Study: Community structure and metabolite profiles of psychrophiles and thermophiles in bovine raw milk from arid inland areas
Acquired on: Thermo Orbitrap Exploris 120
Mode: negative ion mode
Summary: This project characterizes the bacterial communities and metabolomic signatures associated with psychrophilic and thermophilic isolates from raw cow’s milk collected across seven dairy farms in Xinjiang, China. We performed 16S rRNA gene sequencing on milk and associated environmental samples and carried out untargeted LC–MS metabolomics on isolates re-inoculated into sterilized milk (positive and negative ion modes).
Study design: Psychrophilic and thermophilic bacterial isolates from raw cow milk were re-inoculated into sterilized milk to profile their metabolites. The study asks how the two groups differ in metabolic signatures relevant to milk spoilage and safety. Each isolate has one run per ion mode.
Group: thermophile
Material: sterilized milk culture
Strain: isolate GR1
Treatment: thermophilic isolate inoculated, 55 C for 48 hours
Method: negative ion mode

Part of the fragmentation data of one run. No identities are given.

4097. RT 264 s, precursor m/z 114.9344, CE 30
peakList = [(46.1666, 7), (61.3933, 8), (114.9346, 100)]

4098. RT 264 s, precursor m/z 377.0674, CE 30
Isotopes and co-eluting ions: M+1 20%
peakList = [(83.4005, 38), (137.0252, 100), (172.5286, 33), (175.3074, 33), (341.0405, 34)]

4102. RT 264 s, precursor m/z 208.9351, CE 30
peakList = [(52.2786, 70), (58.1337, 64), (63.1528, 83), (76.9706, 100), (120.4207, 70), (187.2673, 62), (191.0569, 86)]

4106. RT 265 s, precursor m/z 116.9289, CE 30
peakList = [(73.0298, 1), (99.9260, 2), (116.9289, 100)]

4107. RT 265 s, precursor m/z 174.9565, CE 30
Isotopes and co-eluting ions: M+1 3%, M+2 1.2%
peakList = [(44.9983, 24), (118.9670, 12), (130.0600, 7), (146.9616, 100), (149.0341, 5)]

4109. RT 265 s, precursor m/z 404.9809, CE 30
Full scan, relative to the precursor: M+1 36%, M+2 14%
peakList = [(61.9883, 100), (75.0352, 84), (79.8855, 98), (113.8465, 96)]

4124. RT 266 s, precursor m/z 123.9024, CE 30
peakList = [(94.0303, 33), (107.9791, 15), (123.9028, 100)]

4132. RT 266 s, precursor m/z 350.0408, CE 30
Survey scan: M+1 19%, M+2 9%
peakList = [(53.2315, 84), (58.2495, 98), (61.9884, 100), (129.7520, 84), (345.5842, 94)]

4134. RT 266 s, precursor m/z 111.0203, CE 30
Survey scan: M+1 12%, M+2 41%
peakList = [(41.9987, 48), (88.9382, 17), (111.0202, 100)]

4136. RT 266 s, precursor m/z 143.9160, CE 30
peakList = [(71.0142, 2), (99.9261, 100), (100.9339, 4), (143.9160, 30)]

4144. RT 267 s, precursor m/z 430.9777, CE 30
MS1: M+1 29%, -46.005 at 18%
peakList = [(116.9290, 100), (136.1021, 37), (149.0711, 38), (261.7176, 40), (270.1290, 39)]

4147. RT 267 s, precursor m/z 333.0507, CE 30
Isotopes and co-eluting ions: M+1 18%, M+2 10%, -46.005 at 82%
peakList = [(52.6382, 75), (89.7971, 70), (138.2729, 79), (154.9473, 100), (222.6472, 88), (240.5376, 90)]

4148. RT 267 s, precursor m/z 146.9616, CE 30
peakList = [(44.9984, 43), (102.9340, 47), (118.9673, 100), (138.9601, 34)]

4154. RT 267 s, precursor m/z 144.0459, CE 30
peakList = [(99.9261, 100), (120.0041, 6), (144.0461, 90)]

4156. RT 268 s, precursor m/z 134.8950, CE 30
peakList = [(134.0477, 7), (134.8674, 7), (134.8951, 100), (135.0317, 3), (135.0458, 1)]

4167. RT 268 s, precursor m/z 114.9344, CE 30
peakList = [(45.3262, 6), (50.1103, 6), (55.5444, 6), (56.8564, 6), (71.0143, 7), (109.5491, 6), (114.9346, 100)]

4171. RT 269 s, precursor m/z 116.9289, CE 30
peakList = [(73.0298, 1), (99.9261, 2), (116.9289, 100)]

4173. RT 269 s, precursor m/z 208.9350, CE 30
peakList = [(69.8832, 62), (76.9706, 100), (130.9132, 54)]

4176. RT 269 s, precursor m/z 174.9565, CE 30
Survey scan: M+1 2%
peakList = [(44.9983, 21), (112.0490, 4), (118.9668, 9), (130.0598, 5), (146.0545, 2), (146.9616, 100), (155.9481, 2), (156.9436, 4), (174.9563, 8)]

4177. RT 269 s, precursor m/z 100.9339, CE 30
peakList = [(57.0348, 11), (59.0141, 13), (68.9841, 5), (73.0298, 32), (100.9339, 100)]

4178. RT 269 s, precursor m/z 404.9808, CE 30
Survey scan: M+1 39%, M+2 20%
peakList = [(73.7526, 81), (80.7598, 73), (179.0073, 86), (197.2821, 83), (355.6457, 100)]

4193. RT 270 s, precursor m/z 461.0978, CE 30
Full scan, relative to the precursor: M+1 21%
peakList = [(60.3473, 86), (63.7338, 100), (80.4437, 94), (97.3076, 90), (274.1898, 96)]

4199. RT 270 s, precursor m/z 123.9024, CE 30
peakList = [(48.4406, 10), (56.0851, 10), (89.5695, 10), (111.6966, 10), (123.9024, 100)]

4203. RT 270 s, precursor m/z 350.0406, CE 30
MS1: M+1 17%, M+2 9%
peakList = [(53.4790, 57), (54.8061, 60), (61.9887, 100), (65.3452, 64), (66.2922, 62), (94.3553, 62), (116.9294, 84), (127.3598, 62), (149.1671, 69), (334.5831, 66)]

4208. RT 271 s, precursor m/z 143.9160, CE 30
peakList = [(54.6044, 7), (75.7336, 8), (77.4451, 8), (99.9262, 100), (102.5083, 8), (143.9163, 33)]

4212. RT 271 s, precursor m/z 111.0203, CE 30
peakList = [(41.9987, 47), (100.8791, 16), (111.0203, 100)]

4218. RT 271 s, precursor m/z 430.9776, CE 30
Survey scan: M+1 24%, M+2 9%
peakList = [(116.9289, 100), (213.2453, 16), (299.0482, 16), (301.1664, 16)]

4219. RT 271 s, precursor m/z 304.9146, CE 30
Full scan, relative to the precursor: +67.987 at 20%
peakList = [(57.1735, 31), (146.9621, 59), (174.9567, 100)]

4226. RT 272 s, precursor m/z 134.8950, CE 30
peakList = [(92.0257, 1), (134.8951, 100)]

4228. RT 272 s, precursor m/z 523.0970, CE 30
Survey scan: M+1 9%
peakList = [(94.4514, 65), (162.5269, 72), (244.8848, 65), (319.0579, 100)]

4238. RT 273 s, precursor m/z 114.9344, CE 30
peakList = [(64.7421, 5), (71.0140, 8), (78.0108, 5), (88.4598, 5), (114.9345, 100)]

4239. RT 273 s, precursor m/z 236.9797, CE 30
peakList = [(50.7304, 36), (53.4255, 33), (109.4201, 31), (114.2709, 36), (160.1027, 30), (236.9801, 100)]

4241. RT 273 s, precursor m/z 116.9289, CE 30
peakList = [(73.0298, 1), (99.9261, 2), (116.9289, 100)]

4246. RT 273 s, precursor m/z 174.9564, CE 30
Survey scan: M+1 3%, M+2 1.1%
peakList = [(44.9984, 21), (112.0490, 5), (118.9666, 8), (130.0595, 6), (146.9616, 100), (156.9441, 2), (174.9564, 8)]

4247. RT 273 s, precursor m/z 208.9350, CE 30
peakList = [(63.0407, 45), (76.9709, 100), (141.9370, 47), (191.0573, 87)]

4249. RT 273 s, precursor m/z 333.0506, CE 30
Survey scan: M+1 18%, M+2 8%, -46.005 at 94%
peakList = [(53.2010, 34), (59.5196, 33), (71.4348, 45), (74.1667, 33), (107.1712, 34), (154.9479, 100), (175.5986, 35), (268.9970, 37)]

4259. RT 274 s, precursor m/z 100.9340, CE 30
peakList = [(54.9755, 4), (57.0349, 8), (59.0142, 8), (73.0297, 31), (100.9339, 100)]

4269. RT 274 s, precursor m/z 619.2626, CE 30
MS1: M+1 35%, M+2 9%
peakList = [(85.0296, 42), (103.0404, 100), (176.9225, 35), (285.1676, 35), (426.2162, 32), (482.9775, 39), (520.2446, 32)]

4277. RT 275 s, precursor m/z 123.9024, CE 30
peakList = [(45.0665, 8), (56.0026, 8), (94.0300, 9), (123.9026, 100)]

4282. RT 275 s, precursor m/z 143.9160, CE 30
peakList = [(49.9229, 6), (99.9260, 100), (102.0322, 6), (143.9161, 24)]

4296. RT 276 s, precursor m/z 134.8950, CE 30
peakList = [(134.0477, 4), (134.8674, 7), (134.8951, 100), (135.0314, 2), (135.0461, 1)]

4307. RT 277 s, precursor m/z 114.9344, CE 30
peakList = [(68.0482, 4), (71.0142, 5), (106.0785, 4), (114.9345, 100)]

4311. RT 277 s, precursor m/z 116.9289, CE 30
peakList = [(73.0298, 1), (99.9262, 2), (116.9289, 100)]

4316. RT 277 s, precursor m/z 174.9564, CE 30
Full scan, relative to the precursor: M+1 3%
peakList = [(44.9983, 21), (85.0298, 2), (112.0491, 4), (118.9667, 7), (130.0595, 8), (146.9617, 100), (174.9564, 8)]

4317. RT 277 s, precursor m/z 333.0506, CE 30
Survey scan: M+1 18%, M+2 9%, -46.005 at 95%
peakList = [(54.2828, 43), (56.8054, 45), (70.5644, 57), (154.9484, 100), (209.9668, 46), (223.5516, 45), (306.8605, 45)]

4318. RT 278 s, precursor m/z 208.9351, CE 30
peakList = [(76.9703, 100), (146.1133, 30), (182.8056, 33), (191.0572, 83)]

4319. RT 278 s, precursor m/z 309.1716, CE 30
peakList = [(179.1088, 26), (246.9559, 59), (247.9566, 15), (262.9512, 36), (264.9668, 24), (272.9721, 19), (279.9537, 100), (280.9551, 18), (290.9819, 37), (291.9876, 14)]

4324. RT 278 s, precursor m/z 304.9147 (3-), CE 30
peakList = [(174.9564, 100), (190.6759, 24), (197.8847, 23), (454.4492, 24)]

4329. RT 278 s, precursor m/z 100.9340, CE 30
peakList = [(47.0522, 3), (59.0143, 6), (66.0609, 3), (73.0297, 21), (100.9339, 100)]

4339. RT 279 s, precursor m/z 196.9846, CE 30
peakList = [(64.9950, 10), (86.9182, 10), (95.0432, 10), (130.9929, 14), (177.8954, 49), (178.8935, 100), (196.9854, 51)]

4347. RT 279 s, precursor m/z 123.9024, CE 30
peakList = [(70.4497, 7), (71.3539, 7), (123.9025, 100)]

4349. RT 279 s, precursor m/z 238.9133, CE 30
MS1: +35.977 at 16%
peakList = [(102.9151, 42), (149.0075, 45), (184.0903, 45), (194.9073, 100)]

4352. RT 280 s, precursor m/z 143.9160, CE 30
peakList = [(42.1535, 8), (52.2073, 7), (92.5975, 6), (99.9260, 100), (143.9161, 29)]

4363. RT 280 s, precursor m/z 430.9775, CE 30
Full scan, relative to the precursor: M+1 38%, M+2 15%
peakList = [(116.9290, 100), (194.9068, 31), (255.1354, 19), (308.9890, 22), (374.3073, 15)]

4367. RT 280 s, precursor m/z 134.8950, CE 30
peakList = [(41.9690, 1), (59.9230, 1), (134.8951, 100)]

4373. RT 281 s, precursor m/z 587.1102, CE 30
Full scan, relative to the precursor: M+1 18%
peakList = [(73.9959, 33), (141.0696, 39), (310.2854, 39), (323.0542, 37), (363.0663, 100), (383.0699, 70)]

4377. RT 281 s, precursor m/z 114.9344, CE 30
peakList = [(71.0141, 5), (96.9155, 4), (114.9344, 100)]

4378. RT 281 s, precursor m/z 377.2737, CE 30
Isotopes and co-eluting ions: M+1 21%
peakList = [(72.0303, 81), (112.2090, 81), (123.1879, 79), (130.3681, 83), (156.6637, 89), (248.2671, 100)]

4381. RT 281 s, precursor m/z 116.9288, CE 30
peakList = [(73.0299, 1), (99.9261, 2), (116.9289, 100)]

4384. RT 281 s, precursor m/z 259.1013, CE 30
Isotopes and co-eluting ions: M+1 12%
peakList = [(87.9258, 4), (164.1825, 3), (224.0901, 3), (259.1018, 100)]

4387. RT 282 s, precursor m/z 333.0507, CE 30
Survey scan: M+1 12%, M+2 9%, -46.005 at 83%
peakList = [(64.0149, 31), (78.9922, 35), (110.9711, 35), (154.9476, 100)]

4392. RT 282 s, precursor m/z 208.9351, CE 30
peakList = [(76.9702, 100), (86.9736, 56), (98.9728, 73), (182.1179, 75), (191.0584, 84)]

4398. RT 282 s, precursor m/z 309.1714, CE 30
peakList = [(209.1553, 17), (246.9553, 87), (247.9575, 21), (262.9512, 54), (264.9683, 41), (272.9719, 45), (279.9543, 100), (280.9555, 24), (290.9822, 56), (309.1709, 21)]

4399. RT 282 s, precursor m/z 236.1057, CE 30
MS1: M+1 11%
peakList = [(60.9331, 12), (163.9938, 11), (192.1164, 21), (236.1064, 100)]

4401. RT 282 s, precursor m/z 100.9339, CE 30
peakList = [(57.0348, 4), (59.0140, 5), (73.0298, 16), (100.9339, 100)]

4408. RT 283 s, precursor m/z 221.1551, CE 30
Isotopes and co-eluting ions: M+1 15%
peakList = [(89.5855, 2), (221.1551, 100)]

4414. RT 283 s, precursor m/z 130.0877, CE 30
peakList = [(129.0566, 7), (130.0878, 100)]

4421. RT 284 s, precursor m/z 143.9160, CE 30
peakList = [(99.9261, 100), (100.9268, 2), (100.9341, 6), (143.9160, 32)]

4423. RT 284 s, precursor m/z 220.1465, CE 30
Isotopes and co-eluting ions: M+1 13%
peakList = [(57.5530, 10), (67.2266, 8), (90.4928, 9), (127.8860, 8), (134.8473, 8), (152.3983, 8), (220.1477, 100)]

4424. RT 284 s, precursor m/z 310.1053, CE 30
peakList = [(166.0387, 37), (236.1180, 69), (247.9578, 73), (263.9504, 57), (265.9677, 36), (273.9740, 40), (280.9565, 78), (291.9871, 100), (292.9842, 39)]

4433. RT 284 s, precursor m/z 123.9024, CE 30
peakList = [(94.0305, 9), (113.0876, 6), (123.9025, 100)]

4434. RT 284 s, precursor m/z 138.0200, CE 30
peakList = [(108.0223, 11), (138.0200, 100)]

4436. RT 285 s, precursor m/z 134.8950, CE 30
peakList = [(134.0476, 4), (134.8675, 6), (134.8951, 100), (134.9400, 1), (135.0316, 1), (135.0458, 1)]

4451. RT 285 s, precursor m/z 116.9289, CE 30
peakList = [(73.0297, 1), (99.9261, 2), (116.9289, 100)]

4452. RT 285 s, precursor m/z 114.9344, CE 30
peakList = [(70.0303, 4), (83.9321, 4), (114.9345, 100)]

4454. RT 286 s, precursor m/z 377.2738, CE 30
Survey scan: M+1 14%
peakList = [(52.6752, 76), (53.1750, 73), (53.1866, 70), (53.3726, 70), (54.1849, 71), (66.7045, 88), (116.9289, 100), (121.4711, 83), (362.7189, 70)]

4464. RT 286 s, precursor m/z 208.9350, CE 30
peakList = [(48.9483, 43), (49.0154, 45), (56.0270, 44), (64.0510, 44), (76.9705, 100), (127.0088, 44), (175.0075, 47), (191.0573, 86)]

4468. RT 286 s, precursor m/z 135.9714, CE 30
peakList = [(127.9312, 13), (135.9715, 100)]

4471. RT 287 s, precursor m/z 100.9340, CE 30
peakList = [(55.0190, 1), (57.0348, 2), (59.0140, 5), (73.0297, 13), (100.9340, 100)]

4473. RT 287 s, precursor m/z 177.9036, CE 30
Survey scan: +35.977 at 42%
peakList = [(100.0310, 47), (126.8370, 56), (142.0338, 54), (177.9032, 100)]

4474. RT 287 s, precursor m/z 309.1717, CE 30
peakList = [(209.1553, 14), (246.9561, 80), (247.9587, 14), (262.9516, 41), (264.9674, 32), (272.9728, 26), (279.9534, 100), (280.9563, 16), (290.9832, 51), (291.9877, 12)]

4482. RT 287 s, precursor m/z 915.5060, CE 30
peakList = [(170.9741, 79), (172.8311, 88), (244.0109, 90), (374.7661, 100)]

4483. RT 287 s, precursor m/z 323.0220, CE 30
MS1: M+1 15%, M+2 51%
peakList = [(58.1984, 100), (58.2022, 92), (113.7228, 83), (131.1310, 87)]

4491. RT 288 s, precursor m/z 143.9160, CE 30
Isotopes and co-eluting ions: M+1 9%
peakList = [(99.9261, 100), (100.9342, 10), (143.9162, 30)]

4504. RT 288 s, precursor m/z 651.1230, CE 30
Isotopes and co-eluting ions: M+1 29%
peakList = [(73.9320, 35), (267.1654, 42), (270.7651, 32), (387.9374, 39), (399.7198, 34), (427.0779, 60), (447.0827, 100)]

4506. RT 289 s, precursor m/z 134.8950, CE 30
peakList = [(134.0478, 3), (134.8675, 6), (134.8951, 100), (134.9392, 1), (135.0317, 1), (135.0459, 1)]

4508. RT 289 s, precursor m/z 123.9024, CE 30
peakList = [(46.4249, 6), (123.9023, 100)]

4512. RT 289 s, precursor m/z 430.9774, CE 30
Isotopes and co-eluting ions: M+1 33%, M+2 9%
peakList = [(116.9291, 100), (194.9067, 37), (238.7521, 15)]

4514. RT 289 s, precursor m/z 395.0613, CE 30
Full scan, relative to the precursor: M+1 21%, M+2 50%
peakList = [(53.4703, 85), (93.0374, 85), (116.9284, 100), (138.7393, 85), (220.4667, 82)]

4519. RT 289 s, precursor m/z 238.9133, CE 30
peakList = [(74.0006, 29), (116.9294, 58), (194.9062, 100)]

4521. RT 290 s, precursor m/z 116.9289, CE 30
peakList = [(73.0299, 1), (99.9261, 2), (116.9289, 100)]

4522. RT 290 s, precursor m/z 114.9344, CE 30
peakList = [(59.0140, 4), (69.0468, 4), (73.0202, 4), (114.9346, 100)]

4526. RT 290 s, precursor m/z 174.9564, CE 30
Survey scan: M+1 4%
peakList = [(44.9983, 20), (86.0332, 2), (112.0489, 6), (116.9292, 3), (118.9669, 8), (130.0232, 3), (130.0596, 8), (146.9616, 100), (156.9451, 3), (174.9564, 9)]

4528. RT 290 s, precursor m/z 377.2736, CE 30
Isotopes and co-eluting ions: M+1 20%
peakList = [(116.9289, 100), (121.9499, 60), (210.7723, 55), (234.0982, 65), (249.0962, 66)]

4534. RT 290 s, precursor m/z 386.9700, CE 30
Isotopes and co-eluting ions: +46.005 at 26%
peakList = [(50.0264, 21), (50.9035, 21), (94.1311, 23), (116.9294, 100), (179.8997, 25), (291.9920, 27), (298.2400, 26), (339.9204, 27)]

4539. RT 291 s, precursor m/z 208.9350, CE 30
peakList = [(50.8582, 70), (55.6957, 84), (64.1838, 84), (76.9704, 100), (154.7263, 81), (191.0561, 99)]

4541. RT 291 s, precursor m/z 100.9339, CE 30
peakList = [(57.0348, 2), (59.0140, 4), (73.0297, 12), (100.9340, 100)]

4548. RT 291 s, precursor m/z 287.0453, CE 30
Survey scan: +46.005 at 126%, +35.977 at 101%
peakList = [(141.8987, 10), (154.9477, 100)]

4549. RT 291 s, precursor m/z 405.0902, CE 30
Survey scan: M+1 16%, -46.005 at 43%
peakList = [(51.3370, 58), (57.4546, 57), (58.4049, 62), (83.4687, 69), (90.7847, 59), (112.5730, 60), (144.7887, 68), (226.9892, 100), (274.4875, 67), (352.1574, 58)]

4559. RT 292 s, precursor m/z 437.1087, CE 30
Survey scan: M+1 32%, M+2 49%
peakList = [(54.8279, 86), (58.5877, 100), (87.8872, 90), (123.2375, 93), (155.8513, 93), (211.5384, 96), (275.7049, 95)]

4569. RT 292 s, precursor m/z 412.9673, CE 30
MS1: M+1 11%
peakList = [(53.4076, 74), (70.5684, 81), (89.7401, 81), (122.4180, 87), (140.4526, 82), (168.9900, 100), (356.7305, 74), (368.5499, 91)]

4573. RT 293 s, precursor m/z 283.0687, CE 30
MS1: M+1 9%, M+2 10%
peakList = [(54.9163, 6), (80.9654, 100), (94.9721, 6)]

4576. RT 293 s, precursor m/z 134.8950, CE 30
peakList = [(134.0476, 3), (134.8673, 7), (134.8951, 100), (134.9156, 1), (134.9221, 1), (134.9399, 1), (135.0319, 1), (135.0458, 1)]

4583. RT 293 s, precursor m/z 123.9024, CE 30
peakList = [(40.7401, 6), (117.6380, 7), (123.9025, 100)]

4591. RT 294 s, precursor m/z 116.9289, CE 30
peakList = [(73.0298, 1), (99.9261, 2), (116.9289, 100)]

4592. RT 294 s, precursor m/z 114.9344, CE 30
peakList = [(67.9569, 4), (71.0147, 4), (86.6198, 4), (103.5125, 3), (114.9346, 100)]

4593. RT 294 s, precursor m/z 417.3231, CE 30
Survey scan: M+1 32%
peakList = [(54.9598, 8), (77.9979, 6), (160.9796, 8), (417.3240, 100)]

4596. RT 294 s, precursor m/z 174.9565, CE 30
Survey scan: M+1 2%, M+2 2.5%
peakList = [(44.9984, 20), (86.0331, 3), (111.0459, 3), (112.0488, 6), (116.9291, 3), (118.9667, 9), (130.0236, 3), (130.0594, 7), (146.9617, 100), (174.9559, 8)]

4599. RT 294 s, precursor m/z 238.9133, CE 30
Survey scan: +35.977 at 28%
peakList = [(116.9293, 73), (194.9069, 100)]

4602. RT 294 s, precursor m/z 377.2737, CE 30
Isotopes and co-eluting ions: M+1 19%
peakList = [(61.0249, 70), (116.9297, 100), (174.0371, 58), (322.6628, 55)]

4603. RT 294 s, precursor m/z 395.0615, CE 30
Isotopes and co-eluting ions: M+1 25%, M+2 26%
peakList = [(53.7036, 65), (67.3693, 68), (116.9293, 100), (273.6106, 68)]

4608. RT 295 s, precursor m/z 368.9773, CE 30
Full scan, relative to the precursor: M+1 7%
peakList = [(53.6508, 6), (143.2830, 8), (153.4174, 7), (168.9897, 100), (218.9862, 12), (230.3393, 7), (270.9277, 8)]

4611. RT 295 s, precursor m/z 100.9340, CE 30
peakList = [(57.0348, 2), (59.0140, 3), (73.0298, 9), (100.9340, 100)]

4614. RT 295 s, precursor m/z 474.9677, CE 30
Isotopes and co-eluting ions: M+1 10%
peakList = [(51.8679, 100), (164.4777, 75), (241.3077, 95), (248.7944, 81), (293.7033, 76)]

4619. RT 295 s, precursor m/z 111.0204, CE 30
peakList = [(41.9987, 47), (111.0198, 100)]

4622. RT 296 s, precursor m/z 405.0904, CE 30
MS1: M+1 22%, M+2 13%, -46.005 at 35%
peakList = [(63.0613, 55), (138.0007, 55), (226.9872, 81), (269.0340, 100)]

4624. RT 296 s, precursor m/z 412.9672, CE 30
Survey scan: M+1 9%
peakList = [(144.8201, 53), (147.1828, 53), (168.9902, 100), (388.7242, 54), (397.3586, 51)]

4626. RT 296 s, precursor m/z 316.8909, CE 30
peakList = [(63.9449, 23), (79.9576, 22), (116.9288, 95), (117.9287, 7), (143.9019, 65), (194.9062, 31), (204.0886, 5), (236.0613, 100), (237.0641, 16), (298.8804, 8)]
